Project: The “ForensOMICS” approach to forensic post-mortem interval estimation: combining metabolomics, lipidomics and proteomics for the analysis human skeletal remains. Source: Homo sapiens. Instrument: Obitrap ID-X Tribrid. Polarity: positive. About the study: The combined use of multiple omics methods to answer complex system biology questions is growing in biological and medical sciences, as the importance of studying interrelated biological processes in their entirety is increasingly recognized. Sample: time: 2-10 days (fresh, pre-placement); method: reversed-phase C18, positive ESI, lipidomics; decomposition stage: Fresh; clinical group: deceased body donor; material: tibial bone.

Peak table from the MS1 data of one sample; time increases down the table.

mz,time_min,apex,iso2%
461.365,11.40,5.7e5,-
927.792,11.40,5.4e5,-
647.461,11.40,5.3e5,-
572.434,11.41,2.1e6,-
660.988,11.41,1.8e6,-
567.028,11.41,1.1e6,-
666.133,11.41,8.9e5,-
508.662,11.41,8.0e5,-
889.690,11.41,7.4e5,-
602.946,11.41,7.0e5,-
894.755,11.42,2.1e6,-
938.782,11.42,9.9e5,-
626.065,11.42,5.6e5,-
745.634,11.43,1.8e6,-
613.097,11.43,5.4e5,-
808.739,11.44,7.9e5,-
863.538,11.44,6.8e5,-
886.743,11.45,1.3e6,-
1011.692,11.47,8.9e5,-
705.515,11.47,6.0e5,-
732.464,11.47,5.3e5,-
1008.742,11.47,2.4e6,-
920.689,11.47,2.3e6,-
1052.768,11.47,2.2e6,-
993.751,11.47,2.1e6,-
924.142,11.47,2.1e6,-
1096.794,11.47,2.1e6,30
1140.821,11.47,2.1e6,24
1184.848,11.47,1.9e6,-
945.653,11.47,1.5e6,-
965.720,11.47,1.5e6,-
817.646,11.47,1.5e6,-
837.092,11.47,1.1e6,-
967.666,11.47,1.1e6,-
700.559,11.47,1.1e6,-
909.624,11.47,1.1e6,-
819.512,11.47,1.1e6,-
834.756,11.47,9.5e5,-
950.728,11.47,9.4e5,-
871.743,11.47,9.1e5,-
989.680,11.47,8.5e5,-
881.118,11.47,8.1e5,-
729.594,11.47,7.6e5,-
672.528,11.47,7.5e5,-
864.040,11.47,6.8e5,-
953.652,11.47,6.8e5,-
481.264,11.47,6.7e5,-
976.166,11.47,6.6e5,-
793.569,11.47,6.3e5,-
862.675,11.47,6.2e5,-
685.567,11.47,6.1e5,-
671.466,11.47,5.6e5,-
932.139,11.48,9.1e5,-
841.526,11.48,8.2e5,-
547.474,11.48,7.1e5,-
754.478,11.48,7.0e5,-
913.725,11.48,5.7e5,-
716.553,11.48,5.6e5,-
1185.851,11.50,1.3e6,-
1012.195,11.50,6.3e5,-
896.815,11.50,5.8e5,-
924.773,11.51,2.4e6,-
968.168,11.51,1.1e6,-
659.515,11.51,1.1e6,-
1082.805,11.51,9.4e5,-
975.664,11.51,6.6e5,-
842.027,11.51,6.6e5,-
840.656,11.51,6.0e5,-
862.750,11.52,6.5e5,-
553.022,11.53,5.9e5,-
860.771,11.54,1.2e6,-
839.653,11.54,8.8e5,-
695.483,11.55,7.0e5,-
776.490,11.55,5.3e5,-
906.775,11.56,9.5e5,-
607.431,11.56,2.0e6,-
887.611,11.56,1.4e6,-
554.061,11.56,1.3e6,-
888.766,11.56,1.1e6,-
615.487,11.56,9.6e5,-
646.972,11.56,8.8e5,-
1054.775,11.56,6.2e5,-
845.089,11.56,6.1e5,-
625.730,11.56,5.4e5,-
523.003,11.57,1.2e6,-
651.791,11.57,9.0e5,-
695.149,11.57,6.2e5,-
886.787,11.57,6.1e5,-
639.477,11.57,5.3e5,-
865.669,11.60,6.5e5,-
553.726,11.62,1.5e6,-
549.064,11.62,1.3e6,-
607.765,11.62,1.2e6,-
612.763,11.62,1.1e6,-
680.808,11.62,1.0e6,-
866.601,11.62,1.0e6,-
536.405,11.62,9.0e5,-
804.782,11.62,7.8e5,-
912.803,11.62,6.4e5,-
584.438,11.62,6.3e5,-
